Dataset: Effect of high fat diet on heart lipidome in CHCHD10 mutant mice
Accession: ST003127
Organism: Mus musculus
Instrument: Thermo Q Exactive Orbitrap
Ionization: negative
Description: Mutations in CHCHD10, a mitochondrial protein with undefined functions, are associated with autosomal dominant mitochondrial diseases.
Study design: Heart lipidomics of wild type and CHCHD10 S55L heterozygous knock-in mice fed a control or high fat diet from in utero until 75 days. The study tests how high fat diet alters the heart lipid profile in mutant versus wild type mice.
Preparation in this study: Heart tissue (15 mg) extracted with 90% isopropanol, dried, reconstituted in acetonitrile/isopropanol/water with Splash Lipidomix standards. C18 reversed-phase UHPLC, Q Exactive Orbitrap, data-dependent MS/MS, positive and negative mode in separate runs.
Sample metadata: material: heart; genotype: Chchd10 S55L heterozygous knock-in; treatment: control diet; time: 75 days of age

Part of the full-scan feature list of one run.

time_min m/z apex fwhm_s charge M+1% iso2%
21.64 720.371 1.1e5 7 1 37 -
21.64 686.577 9.5e4 9 1 50 -
21.64 763.507 9.0e4 8 1 41 -
21.64 1053.627 5.0e4 12 - - -
21.64 753.479 4.5e4 9 - - -
21.66 1012.657 2.8e5 13 - - -
21.66 874.700 2.4e5 7 1 49 -
21.66 911.661 2.1e5 11 1 33 -
21.66 1007.733 2.0e5 19 1 74 -
21.66 832.647 1.7e5 7 1 60 80
21.66 943.654 1.6e5 13 - - -
21.66 1063.656 1.6e5 12 - - -
21.66 985.638 1.3e5 13 - - -
21.66 1080.643 1.1e5 13 1 56 -
21.66 784.624 6.3e4 21 1 54 -
21.66 1079.628 4.7e4 12 - - -
21.68 1002.628 9.3e4 12 - - -
21.68 1083.765 8.9e4 20 1 70 33
21.68 1007.622 7.1e4 8 1 44 55
21.68 1057.637 6.5e4 9 1 75 -
21.70 917.651 3.7e5 13 1 56 45
21.70 749.589 2.3e5 9 1 58 -
21.70 1000.771 1.6e5 9 1 56 18
21.70 989.651 1.2e5 12 1 65 26
21.70 1004.619 1.1e5 11 1 68 -
21.70 1046.633 9.4e4 14 1 78 32
21.70 860.782 8.8e4 8 - - -
21.70 973.672 8.4e4 11 1 58 -
21.70 812.617 7.9e4 11 1 49 -
21.70 214.926 7.9e4 9 - - -
21.70 960.643 6.3e4 11 - - -
21.70 796.666 5.3e4 6 - - -
21.70 1097.633 5.2e4 11 1 38 -
21.70 907.623 5.1e4 12 - - -
21.70 1072.606 4.4e4 13 1 82 -
21.72 799.665 4.6e5 9 1 55 15
21.72 758.608 3.9e5 8 1 49 12
21.72 1064.658 9.6e4 12 - - -
21.72 1029.648 9.4e4 13 1 55 -
21.72 1011.640 8.9e4 12 - - -
21.72 986.644 7.2e4 13 1 76 60
21.72 1147.780 6.3e4 8 1 72 -
21.72 1125.863 5.3e4 9 1 73 -
21.72 1562.374 4.5e4 6 1 49 -
21.72 740.643 4.4e4 8 - - -
21.74 934.641 1.9e5 14 1 53 44
21.74 1013.661 1.4e5 15 1 31 -
21.74 1139.878 5.5e4 9 1 63 -
21.74 1070.615 4.8e4 13 - - -
21.74 1019.618 4.8e4 15 1 47 73
21.75 914.688 3.9e5 10 1 66 22
21.75 961.660 2.7e5 13 1 56 16
21.75 1052.770 5.9e4 11 1 92 -
21.77 807.426 5.7e4 7 - - -
21.77 931.679 5.4e4 11 1 51 -
21.77 982.674 5.2e4 8 1 61 -
21.77 1003.631 4.8e4 13 - - -
21.79 710.632 3.4e5 8 1 46 13
21.79 1057.750 1.1e5 12 1 63 -
21.79 832.667 7.9e4 18 - - -
21.81 727.622 2.9e5 11 1 49 14
21.81 700.603 1.2e5 10 - - -
21.81 872.685 1.1e5 7 - - -
21.84 827.639 1.1e5 10 - - -
21.84 894.622 4.9e4 19 1 58 -
21.86 640.590 3.2e5 10 1 43 11
21.86 657.581 2.5e5 8 1 48 11
21.86 774.603 9.5e4 10 1 41 -
21.86 765.626 5.8e4 13 1 42 -
21.88 800.619 4.4e5 10 1 50 14
21.88 850.634 3.8e5 10 1 49 16
21.88 701.606 2.1e5 13 1 45 12
21.88 868.608 5.3e4 10 1 70 -
21.88 885.597 4.6e4 11 1 55 -
21.88 935.610 4.4e4 7 - - -
21.90 771.640 1.2e5 10 1 52 -
21.90 674.587 7.1e4 11 1 41 -
21.90 918.619 4.6e4 7 - - -
21.92 704.621 2.8e5 10 1 44 14
21.92 721.612 2.2e5 10 1 41 -
21.92 684.616 2.0e5 12 1 45 11
21.92 606.582 1.1e5 8 1 34 -
21.92 694.592 8.3e4 8 - - -
21.92 766.569 6.4e4 7 1 55 -
21.92 731.449 6.1e4 8 1 46 64
21.94 720.577 1.8e5 7 1 50 -
21.94 902.687 1.2e5 10 1 67 -
21.94 379.156 7.3e4 43 - - -
21.94 984.741 7.1e4 15 1 68 -
21.94 1215.780 5.8e4 19 1 66 -
21.94 407.188 5.8e4 44 - - -
21.98 862.710 3.0e5 11 1 34 -
21.98 1193.799 2.1e5 20 1 73 26
21.98 792.584 1.3e5 8 1 66 -
21.98 983.733 7.1e4 14 - - -
21.98 810.683 6.1e4 9 1 53 -
21.98 992.664 5.7e4 8 - - -
21.98 777.524 4.8e4 8 1 49 -
21.98 930.697 4.7e4 8 - - -
21.99 846.659 5.3e5 8 1 57 39
21.99 746.593 3.6e5 8 1 49 13
21.99 924.677 3.1e5 7 1 52 21
21.99 826.635 2.2e5 9 - - -
21.99 632.597 1.9e5 8 1 39 -
21.99 757.464 8.3e4 12 1 59 77
21.99 795.439 7.7e4 12 - - -
21.99 819.685 6.3e4 7 1 50 -
21.99 851.673 5.9e4 7 - - -
21.99 914.646 5.4e4 7 - - -
22.01 705.577 3.3e5 7 1 46 -
22.01 751.568 1.6e5 7 1 71 20
22.01 941.701 1.4e5 9 1 49 -
22.01 1103.752 8.4e4 11 1 80 35
22.01 793.441 6.5e4 12 1 43 -
22.01 1167.785 5.2e4 14 - - -
22.01 717.714 4.6e4 14 - - -
22.03 1120.743 9.0e4 12 1 75 26
22.03 958.683 4.9e4 19 1 67 -
22.07 1123.781 2.6e5 9 1 72 26
22.07 1094.727 9.3e4 11 1 73 32
22.09 492.110 1.2e5 34 1 27 -
22.09 1077.737 7.4e4 11 1 85 -
22.09 754.657 6.5e4 9 1 70 -
22.11 265.148 1.3e5 52 - - -
22.11 1149.796 1.2e5 12 1 77 -
22.11 396.146 9.5e4 36 - - -
22.11 745.632 7.1e4 14 - - -
22.11 271.055 6.6e4 79 - - -
22.11 744.628 5.3e4 12 - - -
22.13 634.882 3.7e5 15 1 39 27
22.13 797.384 2.3e5 6 1 37 -
22.13 633.886 1.6e5 12 - - -
22.13 632.887 1.6e5 14 - - -
22.13 494.106 1.4e5 33 1 24 38
22.13 1028.770 1.4e5 7 1 64 -
22.13 1054.785 1.1e5 8 1 69 -
22.13 601.896 9.8e4 14 - - -
22.13 638.571 9.5e4 18 1 64 -
22.13 784.386 8.8e4 7 - - -
22.13 709.560 8.1e4 14 - - -
22.13 782.389 7.9e4 6 - - -
22.13 600.897 7.7e4 32 - - -
22.13 570.902 6.9e4 12 1 40 -
22.13 1059.764 6.6e4 32 1 62 -
22.13 852.648 6.3e4 9 - - -
22.13 724.648 5.2e4 7 - - -
22.15 602.892 1.9e5 13 1 45 28
22.15 958.791 1.4e5 9 1 72 -
22.15 972.807 1.1e5 11 1 66 28
22.15 1330.212 8.5e4 9 1 86 50
22.15 986.822 8.3e4 12 1 60 -
22.15 781.510 6.9e4 8 - - -
22.15 944.777 6.6e4 6 1 71 -
22.15 327.180 4.9e4 19 - - -
22.15 822.495 4.9e4 8 1 78 -
22.17 771.480 2.9e5 9 1 51 67
22.17 807.457 2.3e5 7 1 46 95
22.17 791.538 1.9e5 8 1 41 17
22.17 833.700 1.6e5 12 1 59 -
22.17 814.633 1.5e5 8 1 50 -
22.17 654.605 8.1e4 7 1 37 -
22.17 393.172 7.8e4 45 - - -
22.17 424.178 7.5e4 37 - - -
22.17 688.603 5.1e4 13 1 66 -
22.17 859.527 4.5e4 15 - - -
22.17 846.681 4.5e4 13 - - -
22.19 646.612 4.5e5 13 1 45 -
22.19 761.611 1.9e5 14 - - -
22.19 698.632 1.7e5 11 1 51 -
22.19 715.620 1.1e5 12 1 50 -
22.19 1099.780 8.0e4 9 1 50 -
22.19 782.512 6.3e4 11 - - -
22.19 824.497 5.4e4 12 - - -
22.19 746.634 4.8e4 9 - - -
22.19 361.164 4.7e4 18 - - -
22.19 744.590 4.5e4 12 1 53 -
22.21 916.702 4.6e5 8 1 54 16
22.21 890.686 3.0e5 9 1 54 17
22.21 806.598 2.2e5 14 1 56 22
22.21 784.623 1.7e5 9 1 45 -
22.21 933.694 9.5e4 8 1 43 -
22.21 907.677 8.0e4 9 1 56 -
22.21 728.643 7.9e4 9 1 51 -
22.21 692.540 5.7e4 15 - - -
22.21 788.548 5.0e4 21 - - -
22.21 720.614 4.8e4 9 - - -
22.23 620.597 4.3e5 8 1 50 14
22.23 1494.953 3.0e5 11 - - -
22.23 745.463 2.6e5 8 1 42 48
22.23 780.583 1.9e5 9 1 78 -
22.23 1085.781 1.3e5 9 1 55 -
22.23 807.684 1.3e5 8 1 63 -
22.23 765.522 1.3e5 9 - - -
22.23 781.440 1.2e5 8 1 46 96
22.23 758.607 1.2e5 9 1 52 -
22.23 932.777 1.1e5 8 1 55 -
22.23 1367.903 1.0e5 8 1 63 -
22.23 718.638 9.3e4 8 1 37 -
22.23 1304.196 8.1e4 8 1 105 83
22.23 735.627 7.9e4 8 - - -
